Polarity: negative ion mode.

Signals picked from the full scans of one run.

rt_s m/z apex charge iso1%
155 829.046 4.7e1 - -
155 858.121 4.7e1 - -
155 735.106 4.5e1 - -
155 326.069 3.5e1 - -
155 407.312 2.6e1 - -
155 958.145 2.5e1 - -
155 1290.010 2.3e1 - -
155 557.915 1.8e1 - -
155 1291.040 1.7e1 - -
155 963.939 5.3e1 - -
155 407.889 4.8e1 - -
155 458.945 3.6e1 - -
155 360.022 1.9e1 - -
156 870.967 5.1e1 - -
156 505.952 4.8e1 - -
156 345.911 4.3e1 - -
156 227.998 2.4e1 - -
156 541.898 2.2e1 - -
156 152.894 3.9e1 - -
156 506.935 3.1e1 - -
156 450.935 2.1e1 - -
157 425.017 1.6e1 - -
157 565.051 1.5e1 - -
159 423.023 4.5e1 - -
159 306.071 1.3e1 - -
159 612.146 1.2e1 - -
159 372.036 1.1e1 - -
160 459.993 6.1e1 - -
160 341.093 4.8e1 - -
160 466.963 3.5e1 - -
160 465.944 3.2e1 - -
160 183.013 1.7e1 - -
160 513.913 1.5e1 - -
160 631.137 5.0e1 - -
160 682.057 2.7e1 - -
160 108.020 2.3e1 - -
160 404.961 1.9e1 - -
161 403.040 2.8e1 - -
161 109.027 2.3e1 - -
161 101.022 7.3e0 - -
161 161.042 7.1e0 - -
162 513.187 1.5e1 - -
164 554.185 1.6e1 - -
164 306.067 9.5e0 - -
166 295.994 2.3e1 - -
166 424.010 1.2e1 - -
167 103.918 9.1e0 - -
168 102.945 1.1e1 - -
168 339.115 3.2e1 - -
169 611.139 2.2e1 - -
169 146.938 1.0e1 - -
169 136.861 5.3e0 - -
170 359.016 3.8e1 - -
170 555.172 5.8e1 - -
172 504.020 1.0e1 - -
172 359.091 5.2e1 - -
172 134.862 8.1e0 - -
173 358.023 4.0e1 - -
173 446.072 2.8e1 - -
173 103.918 1.1e1 - -
173 152.896 9.1e0 - -
174 306.079 1.0e1 - -
174 311.070 5.1e0 - -
174 196.881 4.1e0 - -
174 118.988 4.1e0 - -
175 547.158 6.1e0 - -
175 102.947 1.6e1 - -
175 123.900 5.1e0 - -
176 463.039 4.3e1 - -
176 432.090 3.9e1 - -
177 146.939 1.0e1 - -
177 121.028 1.3e1 - -
178 571.172 5.1e0 - -
179 116.927 1.9e1 - -
180 203.969 1.2e1 - -
180 229.020 7.7e0 - -
181 406.021 3.7e1 - -
181 358.029 3.4e1 - -
181 1153.406 1.8e1 - -
181 554.057 1.3e1 - -
181 101.025 5.1e0 - -
182 517.156 2.0e1 - -
183 422.032 1.5e1 - -
183 134.987 9.1e0 - -
183 359.034 6.1e0 - -
183 383.085 6.1e0 - -
183 1297.451 4.1e0 - -
184 183.014 2.5e1 - -
184 132.866 7.1e0 - -
185 263.871 5.1e0 - -
186 408.041 5.9e1 - -
186 477.001 7.4e0 - -
186 728.153 1.4e1 - -
186 162.977 8.1e0 - -
187 102.945 1.4e1 - -
188 383.095 4.4e1 - -
188 390.124 3.1e1 - -
188 145.936 6.1e0 - -
189 288.066 6.1e0 - -
190 393.097 3.6e1 - -
190 379.051 2.1e1 - -
190 113.022 1.9e1 - -
190 132.866 6.1e0 - -
190 101.024 2.0e1 - -
190 134.866 9.1e0 - -
190 119.037 8.4e0 - -
190 424.058 6.8e0 - -
191 112.979 4.1e0 - -
191 102.948 1.4e1 - -
192 1473.532 1.6e1 - -
192 152.893 5.1e0 - -
193 223.058 1.3e1 - -
193 600.084 6.1e0 - -
193 146.933 9.1e0 - -
194 116.046 1.2e1 - -
194 145.926 7.1e0 - -
194 135.044 3.6e1 - -
194 611.128 1.7e1 - -
195 116.067 3.9e1 - -
195 193.046 5.7e1 - -
195 158.077 2.1e1 - -
196 514.154 4.5e1 - -
196 170.825 7.1e0 - -
196 267.084 3.1e1 - -
196 209.041 2.9e1 - -
196 358.029 2.5e1 - -
196 385.104 1.3e1 - -
196 229.017 8.1e0 - -
197 116.925 1.3e1 - -
197 162.982 7.1e0 - -
198 137.008 5.3e1 - -
198 917.256 4.1e1 - -
199 919.278 8.3e0 - -
199 751.189 8.1e0 - -
199 206.969 8.1e0 - -
199 100.931 5.1e0 - -
199 102.945 1.3e1 - -
200 183.011 2.1e1 - -
200 134.986 9.1e0 - -
200 145.932 7.1e0 - -
200 128.929 5.1e0 - -
201 132.873 9.1e0 - -
203 1023.160 2.8e1 - -
203 430.103 4.9e1 - -
203 1025.146 3.1e1 - -
203 534.083 1.7e1 - -
204 545.012 5.2e1 - -
204 861.192 5.2e1 - -
204 205.042 3.4e1 - -
204 152.895 3.0e1 - -
204 371.098 2.7e1 - -
204 358.020 2.7e1 - -
204 641.066 2.7e1 - -
204 461.035 2.6e1 - -
204 951.018 5.8e1 - -
204 813.136 4.5e1 - -
204 934.045 4.4e1 - -
204 345.907 4.0e1 - -
204 1046.991 3.8e1 - -
204 946.035 3.0e1 - -
204 818.125 2.7e1 - -
205 517.980 6.0e1 - -
205 445.036 5.4e1 - -
205 226.876 2.2e1 - -
205 502.970 1.8e1 - -
205 582.967 1.6e1 - -
205 597.919 3.6e1 - -
205 541.971 3.5e1 - -
205 116.926 2.2e1 - -
205 489.025 2.2e1 - -
206 871.131 1.2e1 - -
207 164.045 1.8e1 - -
207 455.063 1.4e1 - -
207 531.035 3.8e1 - -
207 785.142 1.2e1 - -
208 469.037 1.2e1 - -
209 306.075 9.1e0 - -
210 295.078 1.0e1 - -
210 267.084 3.3e1 - -
210 611.127 1.0e1 - -
212 429.135 2.4e1 - -
212 116.927 2.0e1 - -
212 183.013 1.8e1 - -
212 1216.899 1.2e1 - -
212 102.947 1.7e1 - -
212 134.868 1.0e1 - -
213 551.166 7.1e0 - -
214 1217.405 6.8e0 - -
214 229.024 6.1e0 - -
214 455.089 3.7e1 - -
214 579.060 6.1e0 - -
215 1216.372 8.1e0 - -
215 135.043 3.2e1 - -
215 112.980 8.3e0 - -
216 170.831 1.0e1 - -
217 1376.476 7.1e0 - -
217 116.929 2.0e1 - -
219 462.039 1.7e1 - -
219 136.868 5.1e0 - -
220 162.978 6.1e0 - -
220 115.918 6.1e0 - -
220 152.903 6.1e0 - -
220 1536.487 5.1e0 - -
221 581.177 4.5e1 - -
221 406.028 1.0e1 - -
222 510.093 3.6e1 - -
222 103.920 1.0e1 - -
223 455.095 3.3e1 - -
223 146.059 1.5e1 - -
223 172.827 6.1e0 - -
224 493.062 2.1e1 - -
224 856.126 6.1e0 - -
224 763.159 5.9e1 - -
224 784.155 3.2e1 - -
224 1135.278 3.0e1 - -
224 864.086 1.7e1 - -
225 385.112 5.9e1 - -
225 828.099 5.5e1 1 57
225 834.133 3.6e1 - -
225 823.145 3.3e1 - -
225 1180.356 2.6e1 - -
225 835.119 2.0e1 - -
225 891.078 1.9e1 - -
225 1481.401 3.9e1 - -
225 795.136 3.1e1 - -
225 101.022 2.6e1 - -
225 742.796 2.0e1 - -
225 790.101 1.3e1 - -
225 729.249 1.1e1 - -
225 733.275 1.0e1 - -
226 358.995 3.3e1 - -
226 415.056 2.5e1 - -
227 162.981 9.1e0 - -
228 514.164 4.3e1 - -
228 375.147 3.1e1 - -
228 583.204 3.0e1 - -
229 310.090 2.9e1 - -
229 629.953 2.7e1 - -
230 509.973 6.2e1 - -
230 137.011 5.2e1 - -
230 539.023 3.0e1 - -
230 970.052 2.4e1 - -
230 163.033 7.1e0 - -
230 875.161 6.2e1 - -
230 807.201 6.0e1 - -
230 367.102 5.7e1 - -
230 526.041 5.5e1 - -
230 869.165 5.1e1 - -
230 841.186 5.0e1 - -
230 813.195 4.5e1 - -
230 453.092 3.8e1 - -
230 518.977 3.6e1 - -
230 116.927 3.5e1 - -
230 515.066 3.5e1 - -
230 855.151 3.1e1 - -
230 232.036 3.0e1 - -
230 165.053 2.7e1 - -
230 883.149 2.5e1 - -
230 113.020 1.9e1 - -
230 805.181 1.4e1 - -
230 440.039 1.4e1 - -
231 485.033 5.5e1 - -
231 1209.279 4.5e1 - -
231 511.977 4.0e1 1 51
231 881.166 2.9e1 - -
231 534.037 2.7e1 - -
231 225.064 2.6e1 - -
231 208.044 2.1e1 - -
231 113.026 1.5e1 - -
231 495.029 6.9e0 - -
231 533.043 5.4e1 - -
232 183.017 2.1e1 - -
232 527.039 2.0e1 - -
232 193.049 3.2e1 - -
233 700.221 5.7e1 1 41
235 447.055 3.6e1 - -
235 893.181 1.0e1 - -
235 525.041 6.3e1 - -
235 476.047 4.1e1 - -
235 547.026 4.1e1 - -
235 476.541 3.4e1 - -
235 547.990 3.3e1 - -
235 763.057 1.3e1 - -
236 571.981 3.4e1 - -
236 497.041 1.2e1 - -
236 1029.241 5.0e1 - -
237 720.066 1.0e1 - -
237 483.059 5.3e1 - -
237 502.036 2.8e1 - -
237 652.125 2.5e1 - -
238 447.045 4.2e1 - -
238 102.951 9.9e0 - -
238 455.080 4.1e1 - -
238 857.134 3.3e1 - -
238 535.986 2.3e1 - -
238 872.134 1.1e1 - -
239 826.159 5.8e1 - -
239 439.032 4.3e1 - -
239 1207.355 3.1e1 - -
239 607.165 2.9e1 - -
239 295.078 2.5e1 - -
239 769.222 3.9e1 - -
239 1067.347 3.8e1 - -
239 427.093 3.6e1 - -
239 611.153 3.1e1 - -
239 306.073 1.7e1 - -
239 147.042 1.3e1 - -
239 583.962 1.1e1 - -
239 172.825 1.0e1 - -
240 734.139 5.8e1 - -
240 191.031 5.6e1 - -
240 792.171 3.3e1 - -
240 669.189 2.1e1 - -
240 649.242 6.1e1 - -
240 836.361 4.4e1 - -
240 358.024 1.9e1 - -
240 494.073 8.0e0 - -
241 205.118 2.8e1 - -
242 473.151 2.5e1 - -
242 113.023 1.4e1 - -
242 492.108 3.4e1 - -
242 423.153 2.8e1 - -
242 134.866 1.3e1 - -
243 195.064 4.8e1 - -
243 552.176 3.6e1 - -
243 604.071 1.1e1 - -
243 475.081 1.1e1 - -
244 460.131 5.8e1 - -
245 519.174 4.7e1 - -
245 509.046 1.8e1 - -
245 474.110 4.2e1 - -
246 128.930 4.1e0 - -
246 549.198 1.8e1 - -
246 183.012 1.4e1 - -
246 172.831 1.0e1 - -
246 173.866 5.1e0 - -
246 115.917 4.1e0 - -
247 102.950 1.6e1 - -
247 709.188 2.1e1 - -
247 763.287 1.3e1 - -
247 162.984 1.0e1 - -
247 247.059 8.1e0 - -
247 103.921 6.1e0 - -
247 174.827 5.1e0 - -
248 711.222 1.3e1 - -
248 576.088 1.0e1 - -
248 267.087 4.7e1 - -
248 581.186 2.7e1 - -
248 623.194 1.8e1 1 61
248 697.202 1.3e1 - -
248 112.986 6.1e0 - -
249 546.113 1.0e1 - -
249 567.638 1.7e1 - -
249 689.150 8.1e0 - -
250 667.186 4.4e1 - -
250 611.135 1.4e1 - -
250 168.835 7.1e0 - -
250 353.108 3.2e1 - -
250 863.230 1.2e1 - -
250 751.146 5.1e0 - -
251 667.177 3.4e1 - -
251 286.050 2.4e1 - -
251 183.014 2.3e1 - -
251 657.661 1.2e1 - -
252 533.154 4.0e1 - -
252 270.003 3.3e1 - -
252 271.014 2.6e1 - -
252 115.000 2.1e1 - -
252 1359.343 1.4e1 - -
252 827.265 8.1e0 - -
252 132.868 7.1e0 - -
252 163.037 3.3e1 - -
252 150.031 2.1e1 - -
252 748.116 1.6e1 - -
252 152.046 1.4e1 - -
252 770.169 1.3e1 - -
253 137.008 6.0e1 - -
253 814.308 4.8e1 - -
254 845.280 2.8e1 - -
254 812.297 9.1e0 - -
254 178.973 6.4e0 - -
255 102.950 1.9e1 - -
255 530.042 7.3e0 - -
255 118.990 5.0e0 - -
256 661.144 1.7e1 - -
256 826.244 1.2e1 - -
256 940.230 8.1e0 - -
256 613.201 3.5e1 - -
256 383.083 1.1e1 - -
257 335.045 5.2e1 - -
257 968.188 4.5e1 1 73
257 113.022 2.5e1 - -
257 481.055 9.1e0 - -
257 101.023 5.5e1 - -
257 1250.318 3.4e1 - -
257 391.083 2.5e1 - -
257 611.153 2.0e1 - -
257 134.868 1.1e1 - -
257 827.265 8.1e0 - -
257 115.924 7.3e0 - -
